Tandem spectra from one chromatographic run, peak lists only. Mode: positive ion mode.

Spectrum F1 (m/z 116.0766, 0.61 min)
Product m/z: 84.9666 90.0520 96.0801 97.9733 106.0174 110.9828 116.0751
Int.: 200 118 127 77 168 104 999

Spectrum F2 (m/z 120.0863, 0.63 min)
Product m/z: 77.0466 80.0466 87.0271 91.0613 93.0510 93.0774 95.0566 96.9863 97.0022 98.9983 102.0524 102.9761 103.0607 104.0026 104.0659 105.0512 118.0683 120.0863
Int.: 27 13 13 122 53 84 20 18 15 13 39 18 999 14 43 276 35 769

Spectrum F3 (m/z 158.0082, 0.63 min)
Product m/z: 74.9404 79.0047 81.0234 84.9662 85.9933 90.9552 97.0127 104.0010 106.9988 115.0105 115.9714 125.0084 133.9853 138.8979 140.9979 142.9883 143.9969 147.0022
Int.: 291 126 134 226 126 249 436 325 394 138 126 333 566 142 134 999 176 122

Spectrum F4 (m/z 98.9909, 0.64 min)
Product m/z: 80.9815 98.9911
Int.: 376 999

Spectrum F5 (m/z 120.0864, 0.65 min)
Product m/z: 75.0348 77.0480 78.9914 79.0624 91.0602 92.0381 92.0602 93.0771 95.0563 97.0028 102.0504 103.0602 104.0039 104.0639 105.0493 115.0113 118.0693 120.0858
Int.: 13 32 89 21 171 17 18 36 63 76 22 999 21 46 183 48 38 951

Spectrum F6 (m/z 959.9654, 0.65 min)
Product m/z: 112.0532 137.0503 159.0322 247.9427 314.8970 369.0905 431.9440 451.8992 453.9579 512.0110 631.3815 677.9817 789.9964 807.9964 922.0134 923.0262 957.9820 959.9655
Int.: 94 186 200 219 103 125 153 97 105 111 122 128 136 97 560 105 261 999

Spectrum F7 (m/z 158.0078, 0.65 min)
Product m/z: 79.0033 84.0221 84.9659 88.9644 89.0407 97.0148 104.0036 106.9964 113.0212 113.9717 118.9486 124.9833 125.0089 133.9855 136.9344 136.9678 142.9902 143.9816
Int.: 267 262 165 135 131 677 135 220 127 360 174 212 267 597 161 127 999 135

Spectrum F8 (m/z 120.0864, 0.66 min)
Product m/z: 79.0580 80.0568 84.0534 84.9657 91.0374 91.0611 93.0779 95.0576 97.0021 98.0026 102.0540 103.0601 104.0038 104.0633 104.9943 105.0502 118.0224 120.0868
Int.: 20 16 15 14 18 198 94 120 68 14 30 999 57 99 22 200 14 967

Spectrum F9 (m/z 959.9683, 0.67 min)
Product m/z: 100.0841 159.0315 241.9779 242.0015 291.0751 320.9272 323.9415 376.4594 548.9415 557.8320 565.9803 619.4340 638.9077 691.4718 921.8489 921.9359 922.0128 959.9641
Int.: 105 278 112 166 129 112 108 115 135 108 142 125 112 122 125 149 901 999

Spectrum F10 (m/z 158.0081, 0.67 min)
Product m/z: 74.9390 76.9360 79.0030 83.0584 90.9544 97.0116 104.0014 106.0022 106.9986 115.9762 117.0635 124.9795 125.0090 133.0737 133.9875 134.9945 142.9879 148.0226
Int.: 186 217 162 158 269 470 178 146 332 190 205 249 399 197 845 162 999 170

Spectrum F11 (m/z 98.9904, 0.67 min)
Product m/z: 80.9855 82.6487 98.9904
Int.: 101 46 999

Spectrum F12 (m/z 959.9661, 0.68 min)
Product m/z: 104.1126 152.0609 159.0298 175.9921 247.9365 291.0735 292.9197 319.9367 321.9353 392.1516 507.8101 523.9468 566.9790 677.3569 677.9852 789.9847 922.0125 959.9711
Int.: 164 365 255 150 502 283 173 406 347 160 160 187 160 164 333 433 999 757

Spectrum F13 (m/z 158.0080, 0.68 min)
Product m/z: 79.0041 81.0200 90.9508 97.0141 98.9786 105.0760 106.9655 107.0016 124.9821 125.0090 125.9618 131.9900 133.9865 140.1093 142.9892 143.9884 151.9975 153.9382
Int.: 256 127 153 145 74 82 84 192 92 121 82 90 256 90 999 187 100 76

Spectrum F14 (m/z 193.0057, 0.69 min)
Product m/z: 84.0514 84.9664 86.9950 100.9961 118.9209 136.9581 138.0053 140.1860 142.0036 146.0358 146.9782 150.0666 170.0173 174.9994 181.9836 183.0201 186.9402 188.9761
Int.: 117 999 102 86 114 89 114 86 108 99 83 86 86 117 99 123 117 145

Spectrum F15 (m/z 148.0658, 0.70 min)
Product m/z: 84.0513 84.0859 84.9661 85.0326 91.0621 94.9998 97.0117 102.9737 103.0591 104.0562 106.9963 112.9618 117.0164 119.0520 122.0269 133.9815 134.9439 144.0041
Int.: 999 77 223 50 57 82 397 50 221 107 59 74 62 57 57 97 67 57

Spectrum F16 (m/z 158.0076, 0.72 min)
Product m/z: 76.9352 78.9928 79.0041 83.0685 83.9622 84.9639 90.9542 97.0143 103.9995 106.9986 118.9487 124.9792 125.0077 133.9826 134.9867 142.9903 143.9873 152.9547
Int.: 104 104 79 64 79 110 75 210 170 241 86 90 159 457 102 999 124 75

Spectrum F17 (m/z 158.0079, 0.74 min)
Product m/z: 78.9900 86.9987 90.9540 97.0014 97.0139 104.0015 123.0278 124.9784 125.0109 131.9786 133.0670 133.9850 134.9834 138.1423 142.9888 143.9890 144.9859 152.9574
Int.: 162 84 183 220 175 220 89 160 186 128 99 638 141 84 999 243 97 107

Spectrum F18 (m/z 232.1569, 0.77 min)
Product m/z: 84.9661 85.0361 86.1021 98.9824 102.9756 118.9830 120.0861 121.9946 140.0107 158.0185 168.9772 170.0350 186.0154 186.9412 196.9731 198.8040 204.9475 223.0296
Int.: 809 999 389 164 128 208 203 217 199 199 155 195 146 331 141 155 252 133

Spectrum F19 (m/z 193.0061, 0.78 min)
Product m/z: 81.0731 82.0724 84.9675 86.1049 86.9957 90.9549 97.0152 100.0280 107.0562 111.0516 130.0575 131.0676 134.9518 136.9401 142.0184 149.0943 152.9549 193.0036
Int.: 136 132 999 173 219 145 182 145 371 132 136 120 153 120 124 132 178 186

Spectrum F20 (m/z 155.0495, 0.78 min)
Product m/z: 78.9965 81.0516 82.0366 93.0510 104.0019 108.0528 109.0467 110.9773 111.0433 115.9758 133.9862 134.9450 136.9399 137.0403 142.9890 147.0016 152.9573 155.0513
Int.: 101 565 87 131 461 128 434 96 147 279 734 112 131 999 532 98 158 710

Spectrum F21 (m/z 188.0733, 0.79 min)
Product m/z: 83.0934 84.9669 86.1054 86.9713 97.9756 113.9705 117.0625 118.0703 118.9701 119.0732 124.0678 139.0527 143.0798 144.0033 146.0657 159.0026 174.9747 188.0742
Int.: 139 446 146 113 216 329 179 999 161 113 117 121 267 117 318 139 256 143

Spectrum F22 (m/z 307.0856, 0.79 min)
Product m/z: 76.0288 80.0571 83.0673 84.0517 84.0867 85.0475 109.0589 130.0551 131.0506 142.0423 153.0686 177.0380 231.0455 234.9578 245.8999 263.9088 265.9025 281.9128
Int.: 432 189 129 895 119 177 141 209 121 121 116 141 218 276 337 999 145 201

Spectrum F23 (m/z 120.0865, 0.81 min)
Product m/z: 76.9878 77.0441 78.9925 81.0025 91.0604 93.0550 93.0773 94.0733 95.0556 97.0021 103.0608 103.9992 104.0623 105.0507 120.0866
Int.: 11 54 32 10 160 12 55 18 165 25 999 11 56 211 728

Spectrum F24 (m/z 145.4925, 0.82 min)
Product m/z: 83.0232 84.0509 84.0912 84.9677 103.9989 105.0004 106.9696 109.0345 112.0098 113.0071 115.9690 120.9877 125.9782 133.9842 134.1555 135.9821 142.9879 143.9849
Int.: 151 295 170 449 111 111 157 200 118 124 121 98 118 275 160 102 999 174

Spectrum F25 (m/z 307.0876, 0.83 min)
Product m/z: 76.0280 84.0522 84.0874 84.9685 85.0468 102.0635 102.9767 130.0559 154.9434 162.0279 177.0388 185.0450 236.9445 245.8935 263.9089 264.9040 269.9263 294.9481
Int.: 331 999 140 99 207 93 118 310 125 198 90 217 86 241 945 101 110 84

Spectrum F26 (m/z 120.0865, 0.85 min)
Product m/z: 77.0452 78.9925 79.9945 84.9662 91.0603 92.0645 93.0774 94.0708 95.0574 95.1111 95.9928 97.0002 103.0604 104.0013 104.0621 105.0499 118.0705 120.0859
Int.: 42 36 14 44 247 27 141 20 55 17 15 35 999 49 66 258 23 924

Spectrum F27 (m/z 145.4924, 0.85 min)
Product m/z: 81.0421 82.0730 84.0520 84.0857 84.9673 88.9573 91.0609 99.0510 100.1194 104.0020 113.0086 115.0123 117.0602 119.0241 124.9801 133.9845 142.9892 143.9872
Int.: 78 72 228 112 280 59 129 103 61 185 63 59 93 76 114 278 999 67

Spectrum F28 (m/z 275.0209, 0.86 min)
Product m/z: 84.0868 84.9675 98.9864 154.9494 172.9554 180.9525 188.9794 198.9308 201.9254 204.9513 205.9637 206.9866 207.9493 216.9415 234.9547 235.9543 236.9560 252.9675
Int.: 106 189 123 85 227 111 113 215 113 123 106 94 97 328 999 102 90 312

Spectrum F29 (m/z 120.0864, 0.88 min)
Product m/z: 77.0442 78.9905 80.0585 81.0667 91.0605 92.0651 93.0758 95.0556 95.9958 97.0026 102.0531 102.9761 103.0607 104.0650 105.0509 106.0512 118.0705 120.0867
Int.: 28 46 24 13 108 17 70 105 14 71 26 14 999 82 287 15 39 902

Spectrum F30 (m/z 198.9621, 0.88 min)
Product m/z: 84.9648 97.0179 113.0246 120.9591 121.0480 125.0089 130.0523 138.9608 155.0159 156.9700 158.0116 170.9650 172.9563 174.9802 176.9837 188.9793 192.9856 194.9964
Int.: 304 171 105 105 112 155 105 158 118 375 161 258 171 999 506 316 226 236

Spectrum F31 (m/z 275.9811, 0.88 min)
Product m/z: 84.9682 131.1423 144.0734 180.9501 186.9177 188.9791 190.9716 198.9299 203.9370 211.0071 216.9449 230.9325 234.9543 235.9565 236.9498 244.9400 252.9640 266.9469
Int.: 225 64 64 83 64 80 76 113 60 110 211 81 999 78 128 62 569 108

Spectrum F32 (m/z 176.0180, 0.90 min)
Product m/z: 74.9858 84.9655 88.9586 96.9994 102.9783 105.0091 105.9999 106.1400 107.0011 116.0758 125.0053 130.0147 131.0069 134.9977 135.9775 138.9706 152.9566 156.9706
Int.: 135 999 154 222 300 162 150 154 135 195 293 135 169 244 131 150 143 586

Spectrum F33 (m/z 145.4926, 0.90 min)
Product m/z: 84.0511 84.9680 86.0119 97.0002 102.9761 104.0028 105.9738 106.9820 109.0331 115.0033 118.0720 124.9793 127.0380 128.0525 133.9851 134.9888 142.9902 143.9842
Int.: 111 195 72 164 166 140 82 106 82 72 128 128 75 82 530 183 999 79

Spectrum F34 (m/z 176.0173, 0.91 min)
Product m/z: 84.9682 86.0112 95.0185 97.0019 102.0244 102.9741 106.9994 107.0337 116.0582 116.9951 124.9839 132.0017 138.9590 152.9559 154.9889 156.9707 160.0818 170.9672
Int.: 999 202 194 272 144 149 231 144 128 227 136 161 202 433 132 433 153 512

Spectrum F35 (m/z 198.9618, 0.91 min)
Product m/z: 84.0881 84.9671 102.9776 122.9758 125.0011 135.9490 138.9574 138.9721 156.9617 156.9843 158.9752 174.9820 176.9848 180.9542 188.9753 192.9874 195.0058 198.9608
Int.: 146 382 122 103 101 96 135 130 106 139 197 999 507 103 195 120 151 96

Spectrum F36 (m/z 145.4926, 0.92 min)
Product m/z: 74.9846 84.0509 84.9664 86.9591 94.9975 97.0030 100.0269 103.9987 104.9705 109.0338 115.9774 116.0080 117.0649 118.0690 124.9807 128.0548 133.9852 142.9895
Int.: 52 156 310 74 122 87 52 61 48 52 65 65 50 137 59 46 406 999

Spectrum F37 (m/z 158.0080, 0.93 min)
Product m/z: 76.9891 79.0042 94.9990 97.0126 104.0027 106.9967 113.0378 113.9716 115.9751 124.9803 125.0096 133.9839 134.9430 142.9905 143.9882 151.9966 152.9621 154.9680
Int.: 26 86 47 153 104 40 35 44 72 80 75 320 41 999 61 38 51 32

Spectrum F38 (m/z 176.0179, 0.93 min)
Product m/z: 79.0056 84.9658 88.9562 91.0626 97.0125 102.9770 103.9986 105.0000 107.0004 116.0768 120.0327 125.0053 133.9962 138.9538 146.9656 152.9409 156.9657 158.0090
Int.: 231 999 261 176 430 345 114 147 250 143 118 180 125 202 195 195 309 176

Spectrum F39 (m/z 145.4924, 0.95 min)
Product m/z: 84.0516 84.9658 85.0968 86.9766 88.9605 93.0296 96.9991 98.9813 102.9856 104.0006 105.0050 119.0366 124.9808 133.9859 134.1349 136.9813 142.9906 143.9847
Int.: 115 110 87 97 74 77 72 79 102 79 84 77 256 480 77 87 999 146

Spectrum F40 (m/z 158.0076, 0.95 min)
Product m/z: 79.0040 97.0138 104.0024 106.9969 113.0354 113.9677 124.9809 125.0076 133.9865 134.1384 134.9494 134.9852 135.9551 142.9890 143.0258 143.9915 151.9962 153.9644
Int.: 141 168 282 62 37 62 45 97 581 47 61 40 36 999 61 85 52 38

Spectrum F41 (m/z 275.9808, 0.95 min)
Product m/z: 84.0900 97.0147 170.9707 174.9955 178.9558 187.0022 188.9784 198.9341 204.9390 211.0054 216.9454 230.9317 234.9557 234.9994 236.9520 252.9632 264.9158 266.9481
Int.: 54 65 63 60 58 65 86 192 71 114 307 80 999 61 75 467 85 68

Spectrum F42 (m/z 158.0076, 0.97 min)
Product m/z: 79.0040 94.9961 97.0138 104.0026 106.9683 106.9966 113.0086 113.0358 115.0104 115.9772 124.9785 125.0087 133.9850 134.9869 142.9900 143.9903 144.9881 152.9570
Int.: 122 25 251 131 32 63 64 65 30 26 106 46 542 37 999 64 46 42

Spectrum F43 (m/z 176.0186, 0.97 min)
Product m/z: 74.9400 79.0078 84.0544 84.9674 93.0275 97.0129 102.9761 114.9792 116.0755 128.9884 131.0026 135.9833 138.9699 144.9851 156.9655 165.9655 170.9669 172.9601
Int.: 155 167 139 999 120 306 155 124 244 143 256 155 263 170 802 116 252 120

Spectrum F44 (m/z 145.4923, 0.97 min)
Product m/z: 78.9896 84.0215 84.0527 84.9667 94.9978 96.9993 100.0299 100.1165 101.0462 106.0358 106.9694 113.0040 115.9742 121.0433 124.9788 133.9834 134.9828 142.9899
Int.: 134 89 156 186 89 142 122 83 100 106 86 83 206 92 153 490 100 999

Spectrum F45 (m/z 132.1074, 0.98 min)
Product m/z: 84.9670 86.1029 86.9872 86.9998 94.9601 95.0122 97.0049 101.9295 102.9742 103.0610 104.0019 104.0639 105.0525 105.9993 106.9704 108.9198 114.9979 124.9810
Int.: 805 999 178 125 131 87 97 91 259 315 709 128 240 175 175 112 112 365

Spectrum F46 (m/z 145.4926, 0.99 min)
Product m/z: 84.0505 84.9679 86.1036 86.9610 95.0575 97.0016 98.0095 102.9750 104.0019 109.0739 118.0691 124.9741 124.9937 125.0722 128.0548 133.9845 135.9855 142.9888
Int.: 277 275 156 79 105 159 108 136 153 85 85 82 96 130 108 379 144 999

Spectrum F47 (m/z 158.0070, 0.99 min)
Product m/z: 79.0039 84.9694 88.9605 90.9529 97.0136 104.0015 106.9962 112.0246 113.9703 115.9742 124.9747 125.0087 131.9678 133.9852 134.9549 142.9654 142.9906 143.9880
Int.: 145 32 34 42 105 122 101 28 79 83 51 45 28 444 30 34 999 130

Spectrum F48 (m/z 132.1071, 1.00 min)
Product m/z: 74.9842 76.9895 78.9912 84.0523 84.9504 84.9670 86.0783 86.1040 87.0000 87.9886 95.9889 97.0016 97.9673 102.9599 102.9763 104.0022 106.9714 128.8355
Int.: 80 78 175 78 115 754 87 999 67 80 89 119 67 69 139 167 80 85

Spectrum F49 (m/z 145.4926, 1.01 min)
Product m/z: 84.0525 84.0874 84.9659 95.0137 97.0012 98.0295 104.0015 105.0058 115.0163 116.9706 120.0275 124.9798 128.0402 133.9835 134.9416 134.9871 142.9892 143.9748
Int.: 64 44 137 36 137 40 112 60 42 63 44 80 63 367 36 95 999 37

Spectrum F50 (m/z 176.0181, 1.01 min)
Product m/z: 79.0027 84.9668 90.9553 97.9752 98.9867 106.9961 116.0692 120.9837 130.1015 131.0199 132.9687 136.9353 138.9976 140.9749 144.9859 149.0208 152.9571 170.9683
Int.: 143 999 160 156 135 316 219 118 131 177 122 228 118 122 135 270 291 240

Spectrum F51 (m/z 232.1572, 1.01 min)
Product m/z: 84.0882 85.0340 90.9547 95.0556 105.0515 116.0739 118.0944 133.9844 142.9958 152.9758 158.0188 173.0881 174.9889 183.9212 186.9385 201.9240 204.9477 216.9426
Int.: 330 999 422 321 293 440 293 522 330 348 385 293 678 431 586 394 403 302

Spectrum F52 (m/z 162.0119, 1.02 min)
Product m/z: 74.9824 84.9656 86.0120 90.9537 93.0265 94.9979 97.9742 98.0264 104.0014 113.0088 124.9816 126.0000 132.0163 133.9835 134.1218 134.9468 142.9911 146.0243
Int.: 82 391 107 117 77 130 157 75 528 87 150 80 90 707 75 95 999 95

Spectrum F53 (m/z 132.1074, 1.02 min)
Product m/z: 77.0439 84.0502 84.9667 85.0544 86.1022 86.9721 90.0536 99.0058 102.9757 103.0574 104.0031 104.0562 116.0109 120.9833 122.0255 123.0178 124.9790
Int.: 53 36 999 41 656 51 31 34 180 31 187 50 46 57 21 29 93

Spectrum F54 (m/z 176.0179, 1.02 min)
Product m/z: 77.0141 79.0052 84.9674 97.0012 97.0169 102.9748 105.0088 107.0006 116.9915 118.0330 138.9613 141.9771 144.0043 152.9594 156.9706 160.0553 167.0316 170.9645
Int.: 112 128 999 161 164 141 103 299 199 151 283 125 122 251 273 103 154 157

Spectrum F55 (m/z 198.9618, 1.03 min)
Product m/z: 84.9653 93.0514 106.9975 120.9877 131.9761 136.9368 138.0842 138.9911 154.9623 156.9658 168.9837 170.9655 174.9774 176.9849 180.9473 188.9763 192.9956 194.9927
Int.: 219 95 119 78 124 95 76 80 76 234 105 331 999 478 76 402 117 93

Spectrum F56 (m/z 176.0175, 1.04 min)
Product m/z: 84.9671 86.0114 90.9569 95.0135 97.0108 102.9760 116.9266 116.9833 125.0068 131.0064 132.0715 135.0004 138.9679 153.9580 156.9700 158.9748 170.9688 172.9700
Int.: 999 197 170 135 219 177 94 133 241 236 91 158 214 94 258 315 286 96

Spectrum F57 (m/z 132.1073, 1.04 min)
Product m/z: 79.0598 84.9678 86.1035 90.0602 90.9461 94.0367 94.9986 96.9956 102.9759 103.8800 104.0027 105.9987 110.0014 113.0264 120.9916 122.0272 124.9800 126.0024
Int.: 112 985 999 95 74 147 130 91 133 137 301 161 130 88 91 123 175 98

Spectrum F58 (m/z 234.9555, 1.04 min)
Product m/z: 80.9876 84.9679 116.0748 118.9187 120.0890 125.9738 149.0150 153.0175 169.9333 174.9896 187.9403 191.9486 198.9330 203.9307 208.9353 213.9320 216.9448 234.9555
Int.: 62 123 57 75 86 59 84 107 198 64 83 119 86 72 114 62 211 999

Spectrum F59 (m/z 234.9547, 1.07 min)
Product m/z: 81.0614 88.0840 95.0571 120.0863 143.0086 168.9336 174.9872 186.9413 188.9204 198.9324 203.9411 206.9431 207.0169 208.9319 210.0152 216.9211 228.9715 234.9545
Int.: 130 98 118 95 106 112 148 89 106 257 163 112 100 180 112 92 127 999

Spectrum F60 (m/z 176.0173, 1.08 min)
Product m/z: 79.0041 84.9656 88.9637 90.9551 95.0168 98.9810 116.9374 125.0034 125.9978 131.0087 134.9492 135.0017 135.9805 138.9602 152.9716 156.9778 158.9740 170.9665
Int.: 262 999 156 89 223 207 118 112 124 147 345 182 99 188 96 214 124 233

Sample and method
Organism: Mus musculus
MS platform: impact
Time: 8 weeks post-infection
Treatment: Leishmania major infection
Material: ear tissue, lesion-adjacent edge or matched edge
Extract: aqueous (50% methanol)
Title: Leishmania major ear infection Apr 2017
MassIVE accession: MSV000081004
